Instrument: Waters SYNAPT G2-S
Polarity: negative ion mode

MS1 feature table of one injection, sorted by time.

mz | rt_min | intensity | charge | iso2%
277.109 | 8.34 | 2.2e2 | - | -
391.171 | 8.35 | 6.2e2 | 1 | -
249.111 | 8.35 | 5.4e2 | - | -
390.136 | 8.35 | 4.1e2 | - | -
412.133 | 8.35 | 2.7e2 | - | -
498.283 | 8.37 | 2.4e3 | 1 | 11
337.236 | 8.39 | 1.3e3 | - | -
363.212 | 8.39 | 8.3e2 | - | -
277.215 | 8.39 | 3.4e2 | - | -
313.058 | 8.39 | 2.4e2 | - | -
304.156 | 8.39 | 2.2e2 | - | -
792.382 | 8.42 | 2.6e2 | - | -
499.216 | 8.45 | 4.5e2 | - | -
321.042 | 8.45 | 3.5e2 | - | -
367.208 | 8.47 | 1.0e3 | 1 | -
361.197 | 8.47 | 3.0e2 | - | -
121.029 | 8.47 | 2.7e2 | - | -
524.328 | 8.48 | 3.6e2 | - | -
343.227 | 8.48 | 2.2e2 | - | -
293.210 | 8.50 | 3.4e3 | 1 | -
939.409 | 8.50 | 3.1e2 | - | -
595.280 | 8.52 | 2.3e3 | - | -
363.177 | 8.52 | 2.0e3 | 1 | -
670.396 | 8.52 | 9.2e2 | - | -
955.424 | 8.52 | 2.7e2 | - | -
793.394 | 8.54 | 5.2e2 | - | -
263.127 | 8.54 | 4.5e2 | - | -
374.166 | 8.54 | 2.4e2 | - | -
297.241 | 8.55 | 1.9e3 | 1 | -
313.235 | 8.55 | 6.2e2 | - | -
271.226 | 8.55 | 5.2e2 | - | -
653.365 | 8.55 | 4.6e2 | - | -
792.376 | 8.55 | 3.1e2 | - | -
319.153 | 8.55 | 2.2e2 | - | -
315.251 | 8.57 | 4.4e2 | - | -
371.238 | 8.57 | 4.0e2 | - | -
279.122 | 8.57 | 2.5e2 | - | -
612.251 | 8.59 | 1.8e3 | - | -
255.231 | 8.59 | 1.2e3 | - | -
373.162 | 8.59 | 1.1e3 | - | -
342.135 | 8.59 | 9.1e2 | 1 | -
566.338 | 8.60 | 1.3e3 | - | -
351.178 | 8.60 | 3.0e2 | - | -
541.026 | 8.63 | 3.4e2 | - | -
971.432 | 8.67 | 3.2e2 | - | -
493.032 | 8.68 | 1.6e3 | 1 | 16
954.433 | 8.68 | 2.3e2 | - | -
561.320 | 8.70 | 9.6e2 | - | -
269.209 | 8.70 | 4.0e2 | - | -
478.288 | 8.72 | 3.3e3 | - | -
634.324 | 8.72 | 8.9e2 | - | -
525.032 | 8.72 | 7.4e2 | - | -
638.268 | 8.72 | 5.3e2 | - | -
257.004 | 8.72 | 2.3e2 | - | -
224.019 | 8.75 | 3.5e2 | - | -
793.393 | 8.75 | 3.0e2 | - | -
295.224 | 8.77 | 4.0e3 | 1 | -
251.127 | 8.77 | 2.1e3 | 1 | -
596.284 | 8.77 | 7.8e2 | - | -
363.211 | 8.77 | 4.0e2 | - | -
112.985 | 8.77 | 3.8e2 | - | -
379.210 | 8.77 | 2.1e2 | - | -
955.438 | 8.79 | 8.6e2 | - | -
395.147 | 8.79 | 8.0e2 | - | -
321.039 | 8.79 | 2.7e2 | - | -
377.191 | 8.79 | 2.3e2 | - | -
327.251 | 8.82 | 2.9e2 | - | -
447.130 | 8.82 | 2.3e2 | - | -
299.256 | 8.83 | 1.8e3 | - | -
299.093 | 8.83 | 1.1e3 | - | -
580.353 | 8.85 | 2.3e3 | - | -
462.292 | 8.87 | 7.5e2 | - | -
373.164 | 8.87 | 2.5e2 | - | -
552.359 | 8.88 | 1.9e3 | 1 | -
500.720 | 8.90 | 2.2e2 | - | -
367.243 | 8.94 | 3.0e2 | - | -
777.362 | 8.94 | 2.2e2 | - | -
269.211 | 8.95 | 2.9e2 | - | -
499.210 | 8.95 | 2.2e2 | - | -
387.214 | 8.97 | 2.5e2 | - | -
194.905 | 8.97 | 2.4e2 | - | -
265.145 | 8.97 | 2.1e2 | - | -
571.282 | 9.00 | 4.6e2 | - | -
791.380 | 9.00 | 4.5e2 | - | -
550.344 | 9.00 | 2.9e2 | - | -
269.044 | 9.00 | 2.1e2 | - | -
610.364 | 9.02 | 1.6e3 | 1 | -
525.030 | 9.02 | 4.8e2 | - | -
956.441 | 9.02 | 4.7e2 | - | -
325.108 | 9.02 | 3.0e2 | - | -
297.241 | 9.03 | 1.4e3 | - | -
451.179 | 9.03 | 2.2e2 | - | -
345.167 | 9.05 | 1.3e3 | 1 | -
500.218 | 9.05 | 4.6e2 | 1 | -
189.038 | 9.05 | 3.7e2 | - | -
509.026 | 9.05 | 3.2e2 | 1 | -
118.924 | 9.05 | 2.8e2 | - | -
956.446 | 9.08 | 2.9e2 | - | -
596.290 | 9.08 | 2.4e2 | - | -
505.294 | 9.10 | 4.3e2 | - | -
313.109 | 9.14 | 2.8e2 | - | -
453.197 | 9.15 | 7.6e2 | - | -
292.129 | 9.18 | 1.5e3 | - | -
717.352 | 9.18 | 8.3e2 | 1 | -
415.168 | 9.18 | 2.6e2 | - | -
429.282 | 9.20 | 3.9e2 | - | -
508.334 | 9.22 | 1.6e3 | - | -
415.244 | 9.23 | 3.3e3 | 1 | -
521.257 | 9.23 | 6.9e2 | - | -
359.183 | 9.27 | 7.8e2 | - | -
339.124 | 9.28 | 5.4e2 | - | -
121.029 | 9.32 | 2.4e2 | - | -
529.056 | 9.34 | 4.1e2 | - | -
429.158 | 9.37 | 4.6e2 | - | -
299.257 | 9.37 | 3.6e2 | - | -
745.385 | 9.38 | 8.7e2 | 1 | -
327.250 | 9.38 | 3.0e2 | - | -
271.226 | 9.40 | 3.0e3 | 1 | -
509.028 | 9.40 | 2.3e2 | - | -
362.202 | 9.42 | 2.7e3 | - | -
429.260 | 9.42 | 9.4e2 | 1 | -
467.211 | 9.42 | 9.0e2 | - | -
429.186 | 9.42 | 5.9e2 | 1 | -
131.037 | 9.42 | 3.2e2 | - | -
343.188 | 9.42 | 3.1e2 | - | -
427.173 | 9.42 | 3.1e2 | - | -
731.374 | 9.42 | 2.5e2 | - | -
493.032 | 9.42 | 2.2e2 | - | -
293.176 | 9.43 | 2.6e2 | - | -
371.122 | 9.43 | 2.4e2 | - | -
191.018 | 9.45 | 2.4e2 | - | -
256.846 | 9.45 | 2.2e2 | - | -
253.216 | 9.47 | 2.0e3 | - | -
265.144 | 9.47 | 5.0e2 | - | -
717.349 | 9.47 | 3.7e2 | - | -
403.155 | 9.49 | 1.6e3 | - | -
551.042 | 9.55 | 3.1e2 | - | -
189.040 | 9.55 | 2.8e2 | - | -
217.852 | 9.55 | 2.6e2 | - | -
526.031 | 9.57 | 2.7e2 | - | -
330.174 | 9.57 | 2.6e2 | - | -
377.160 | 9.58 | 4.2e3 | - | -
134.894 | 9.58 | 2.0e3 | - | -
401.153 | 9.58 | 5.9e2 | - | -
136.891 | 9.58 | 4.6e2 | - | -
547.009 | 9.58 | 4.4e2 | - | -
251.128 | 9.58 | 4.1e2 | - | -
431.187 | 9.58 | 3.5e2 | 1 | -
689.319 | 9.58 | 3.4e2 | - | -
551.243 | 9.58 | 3.0e2 | - | -
249.075 | 9.58 | 3.0e2 | - | -
718.358 | 9.58 | 2.5e2 | - | -
261.042 | 9.58 | 2.4e2 | - | -
258.990 | 9.60 | 4.2e2 | - | -
707.368 | 9.60 | 3.2e2 | - | -
690.325 | 9.60 | 2.4e2 | - | -
530.063 | 9.62 | 2.2e2 | - | -
457.228 | 9.63 | 3.5e2 | - | -
381.169 | 9.63 | 2.8e2 | - | -
354.139 | 9.63 | 2.6e2 | - | -
356.155 | 9.65 | 2.2e2 | - | -
541.021 | 9.69 | 5.6e2 | 1 | -
439.179 | 9.69 | 4.2e2 | 1 | -
457.310 | 9.70 | 4.6e2 | - | -
130.040 | 9.73 | 3.7e2 | - | -
335.171 | 9.73 | 2.7e2 | - | -
483.270 | 9.73 | 2.3e2 | - | -
178.050 | 9.73 | 2.1e2 | - | -
367.154 | 9.75 | 1.5e3 | 1 | -
562.983 | 9.77 | 3.1e2 | - | -
106.041 | 9.77 | 2.8e2 | - | -
483.266 | 9.77 | 2.5e2 | - | -
189.038 | 9.78 | 4.1e2 | - | -
434.233 | 9.78 | 2.7e2 | - | -
187.097 | 9.78 | 2.5e2 | - | -
525.027 | 9.80 | 1.2e3 | - | -
383.185 | 9.80 | 6.4e2 | - | -
371.125 | 9.80 | 2.5e2 | - | -
498.924 | 9.82 | 2.4e2 | - | -
433.231 | 9.83 | 1.3e3 | - | -
375.180 | 9.83 | 3.2e2 | - | -
371.121 | 9.83 | 3.1e2 | - | -
265.106 | 9.87 | 6.0e2 | 1 | -
206.965 | 9.87 | 2.1e2 | - | -
216.852 | 9.89 | 8.6e2 | - | -
222.839 | 9.89 | 2.2e2 | - | -
302.158 | 9.91 | 7.1e2 | - | -
563.002 | 9.91 | 2.6e2 | - | -
180.956 | 9.91 | 2.3e2 | - | -
339.198 | 9.93 | 2.6e2 | - | -
116.928 | 9.95 | 3.1e3 | - | -
255.231 | 9.95 | 1.9e3 | - | -
353.159 | 9.95 | 1.9e3 | - | -
361.196 | 9.95 | 6.5e2 | - | -
289.141 | 9.95 | 5.3e2 | - | -
369.142 | 9.95 | 3.6e2 | - | -
365.229 | 9.97 | 1.1e3 | 1 | -
347.182 | 9.97 | 4.6e2 | 1 | -
299.256 | 9.97 | 3.9e2 | - | -
415.242 | 9.97 | 3.0e2 | - | -
345.167 | 9.97 | 2.9e2 | - | -
269.043 | 9.97 | 2.5e2 | - | -
526.025 | 9.97 | 2.4e2 | - | -
251.127 | 9.98 | 3.2e2 | - | -
301.154 | 10.00 | 3.8e3 | - | -
379.175 | 10.00 | 1.8e3 | - | -
529.058 | 10.00 | 9.1e2 | - | -
131.036 | 10.00 | 3.3e2 | - | -
499.354 | 10.00 | 2.7e2 | - | -
526.030 | 10.02 | 3.2e2 | - | -
437.215 | 10.03 | 3.8e2 | - | -
451.194 | 10.05 | 1.8e3 | 1 | 10
473.177 | 10.05 | 4.1e2 | - | -
369.139 | 10.07 | 4.2e2 | - | -
217.853 | 10.07 | 2.4e2 | - | -
100.933 | 10.13 | 8.5e2 | - | -
144.923 | 10.13 | 4.9e2 | - | -
279.123 | 10.13 | 3.0e2 | - | -
530.063 | 10.13 | 2.9e2 | - | -
369.169 | 10.15 | 2.5e3 | 1 | -
347.180 | 10.17 | 5.8e2 | - | -
285.114 | 10.17 | 3.7e2 | - | -
279.120 | 10.17 | 3.0e2 | - | -
199.849 | 10.17 | 3.0e2 | - | -
184.951 | 10.17 | 2.8e2 | - | -
571.281 | 10.18 | 3.2e2 | - | -
114.934 | 10.18 | 2.2e2 | - | -
205.965 | 10.20 | 1.0e3 | - | -
191.949 | 10.22 | 5.7e2 | - | -
327.122 | 10.22 | 2.3e2 | - | -
168.988 | 10.23 | 3.3e2 | - | -
198.943 | 10.23 | 2.5e2 | - | -
183.949 | 10.25 | 6.0e2 | - | -
117.928 | 10.25 | 3.8e2 | - | -
201.858 | 10.25 | 2.3e2 | - | -
384.187 | 10.25 | 2.3e2 | - | -
369.170 | 10.28 | 2.2e3 | 1 | -
347.183 | 10.28 | 6.4e2 | - | -
507.268 | 10.28 | 3.3e2 | - | -
507.261 | 10.30 | 2.3e2 | - | -
140.939 | 10.31 | 1.7e3 | - | -
263.056 | 10.31 | 6.6e2 | - | -
435.199 | 10.31 | 3.2e2 | 1 | -
135.894 | 10.31 | 2.8e2 | - | -
180.955 | 10.31 | 2.4e2 | - | -
182.949 | 10.33 | 3.2e3 | - | -
124.944 | 10.33 | 2.9e2 | - | -
147.067 | 10.33 | 2.4e2 | - | -
136.891 | 10.35 | 5.0e2 | - | -
189.040 | 10.35 | 4.1e2 | - | -
135.970 | 10.35 | 3.3e2 | - | -
141.939 | 10.35 | 2.6e2 | - | -
378.006 | 10.35 | 2.4e2 | - | -
179.881 | 10.35 | 2.2e2 | - | -
200.857 | 10.37 | 6.6e2 | - | -
184.947 | 10.37 | 2.3e2 | - | -
149.994 | 10.38 | 2.4e2 | - | -
232.974 | 10.38 | 2.3e2 | - | -
551.041 | 10.40 | 2.2e2 | - | -
198.944 | 10.40 | 2.2e2 | - | -
197.949 | 10.42 | 4.0e2 | - | -
106.041 | 10.42 | 2.9e2 | - | -
303.159 | 10.42 | 2.3e2 | - | -
437.214 | 10.43 | 3.7e2 | - | -
141.923 | 10.43 | 3.3e2 | - | -
191.018 | 10.43 | 2.9e2 | - | -
487.230 | 10.48 | 1.2e3 | 1 | -
238.833 | 10.48 | 3.3e2 | - | -
556.999 | 10.48 | 3.1e2 | - | -
200.495 | 10.48 | 2.6e2 | - | -
251.127 | 10.48 | 2.2e2 | - | -
153.018 | 10.51 | 4.2e2 | - | -
209.027 | 10.51 | 2.2e2 | - | -
118.925 | 10.53 | 3.3e2 | - | -
509.211 | 10.53 | 3.3e2 | - | -
251.130 | 10.53 | 3.0e2 | - | -
283.108 | 10.53 | 2.5e2 | - | -
248.102 | 10.55 | 2.8e2 | - | -
423.184 | 10.57 | 7.4e2 | 1 | -
657.330 | 10.57 | 5.8e2 | 1 | -
385.157 | 10.58 | 4.1e2 | - | -
280.972 | 10.58 | 2.7e2 | - | -
205.086 | 10.58 | 2.4e2 | - | -
525.183 | 10.60 | 2.6e2 | - | -
435.200 | 10.62 | 2.2e2 | - | -
233.079 | 10.62 | 2.2e2 | - | -
381.189 | 10.65 | 8.6e2 | - | -
837.569 | 10.65 | 7.8e2 | - | -
547.005 | 10.65 | 3.3e2 | - | -
296.945 | 10.65 | 2.3e2 | - | -
409.200 | 10.66 | 3.6e2 | - | -
551.040 | 10.66 | 2.6e2 | - | -
526.025 | 10.68 | 2.2e2 | - | -
836.566 | 10.70 | 1.3e3 | - | -
114.933 | 10.70 | 2.3e2 | - | -
862.575 | 10.71 | 2.8e2 | - | -
838.574 | 10.73 | 3.1e2 | - | -
218.995 | 10.75 | 5.1e2 | - | -
183.953 | 10.75 | 2.1e2 | - | -
341.138 | 10.75 | 2.1e2 | - | -
437.208 | 10.77 | 2.2e2 | - | -
168.001 | 10.78 | 3.8e2 | - | -
131.035 | 10.80 | 3.9e2 | - | -
467.281 | 10.80 | 2.9e2 | - | -
228.978 | 10.83 | 3.0e2 | - | -
309.098 | 10.85 | 6.7e2 | - | -
467.275 | 10.85 | 3.3e2 | - | -
283.985 | 10.85 | 2.4e2 | - | -
525.021 | 10.86 | 4.0e2 | - | -
405.060 | 10.88 | 2.8e2 | - | -
306.918 | 10.88 | 2.7e2 | - | -
387.132 | 10.88 | 2.5e2 | - | -
421.032 | 10.88 | 2.3e2 | - | -
371.157 | 10.90 | 6.9e2 | - | -
541.022 | 10.90 | 3.1e2 | - | -
349.106 | 10.90 | 2.6e2 | - | -
553.278 | 10.90 | 2.5e2 | - | -
323.103 | 10.90 | 2.4e2 | - | -
595.278 | 10.90 | 2.3e2 | - | -
438.949 | 10.90 | 2.3e2 | - | -
333.132 | 10.91 | 1.2e3 | 1 | -
836.575 | 10.91 | 8.0e2 | - | -
356.159 | 10.91 | 2.8e2 | - | -
433.055 | 10.91 | 2.6e2 | - | -
365.070 | 10.93 | 4.7e2 | 1 | -
437.200 | 10.95 | 3.5e2 | - | -
568.323 | 10.98 | 2.3e2 | 1 | -
381.172 | 11.01 | 2.5e2 | - | -
109.933 | 11.03 | 4.4e2 | - | -
837.582 | 11.05 | 3.7e2 | - | -
353.140 | 11.05 | 2.8e2 | - | -
178.050 | 11.05 | 2.6e2 | - | -
433.229 | 11.05 | 2.5e2 | - | -
438.953 | 11.05 | 2.1e2 | - | -
307.155 | 11.06 | 4.1e2 | - | -
133.051 | 11.08 | 2.3e2 | - | -
106.041 | 11.11 | 3.9e2 | - | -
530.062 | 11.11 | 2.8e2 | - | -
189.038 | 11.13 | 7.1e2 | - | -
168.001 | 11.13 | 3.7e2 | - | -
232.975 | 11.15 | 2.2e2 | - | -
148.051 | 11.17 | 2.4e2 | - | -
377.158 | 11.19 | 5.6e2 | - | -
378.007 | 11.19 | 2.9e2 | - | -
258.991 | 11.25 | 8.3e2 | - | -
157.052 | 11.25 | 2.9e2 | - | -
333.130 | 11.25 | 2.6e2 | - | -
267.147 | 11.25 | 2.2e2 | - | -
279.161 | 11.26 | 2.6e3 | 1 | -
349.000 | 11.26 | 2.5e2 | - | -
301.154 | 11.28 | 3.3e2 | - | -
134.036 | 11.30 | 2.7e2 | - | -
151.012 | 11.33 | 3.6e2 | - | -
545.309 | 11.33 | 3.1e2 | - | -
551.039 | 11.33 | 2.6e2 | - | -
204.980 | 11.39 | 4.0e2 | - | -
365.134 | 11.41 | 2.6e2 | - | -
421.182 | 11.43 | 3.8e2 | - | -
397.329 | 11.43 | 3.3e2 | - | -
124.945 | 11.45 | 2.8e2 | - | -
297.151 | 11.46 | 3.5e3 | 1 | -
422.982 | 11.46 | 3.3e2 | - | -
381.169 | 11.48 | 3.1e2 | - | -
106.041 | 11.51 | 3.0e2 | - | -
306.916 | 11.51 | 2.7e2 | - | -
147.067 | 11.51 | 2.5e2 | - | -
483.266 | 11.56 | 3.6e2 | - | -
438.950 | 11.58 | 3.4e2 | - | -
397.223 | 11.59 | 3.2e3 | 1 | 11
836.576 | 11.59 | 2.9e2 | - | -
144.923 | 11.61 | 3.1e2 | - | -
356.158 | 11.61 | 3.0e2 | - | -
321.172 | 11.63 | 1.6e3 | - | -
295.184 | 11.63 | 4.8e2 | - | -
280.972 | 11.63 | 3.5e2 | - | -
183.951 | 11.63 | 3.3e2 | - | -
191.950 | 11.63 | 2.2e2 | - | -
489.210 | 11.65 | 6.3e2 | 1 | -
323.188 | 11.66 | 7.6e2 | 1 | -
322.176 | 11.68 | 3.1e2 | - | -
187.097 | 11.68 | 2.9e2 | - | -
438.956 | 11.68 | 2.8e2 | - | -
361.164 | 11.70 | 7.1e2 | - | -
399.191 | 11.70 | 3.3e2 | - | -
200.994 | 11.70 | 3.2e2 | - | -
483.269 | 11.70 | 3.0e2 | - | -
112.986 | 11.70 | 3.0e2 | - | -
441.248 | 11.71 | 1.5e3 | 1 | -
321.041 | 11.71 | 4.7e2 | - | -
351.136 | 11.71 | 2.5e2 | - | -
151.012 | 11.76 | 4.1e2 | - | -
836.568 | 11.76 | 2.9e2 | - | -
485.274 | 11.78 | 1.1e3 | 1 | -
205.013 | 11.78 | 3.6e2 | - | -
386.233 | 11.78 | 3.4e2 | - | -
306.920 | 11.78 | 2.2e2 | - | -
391.221 | 11.79 | 5.2e2 | - | -
180.973 | 11.79 | 2.6e2 | - | -
204.981 | 11.81 | 4.3e2 | - | -
640.616 | 11.81 | 2.4e2 | - | -
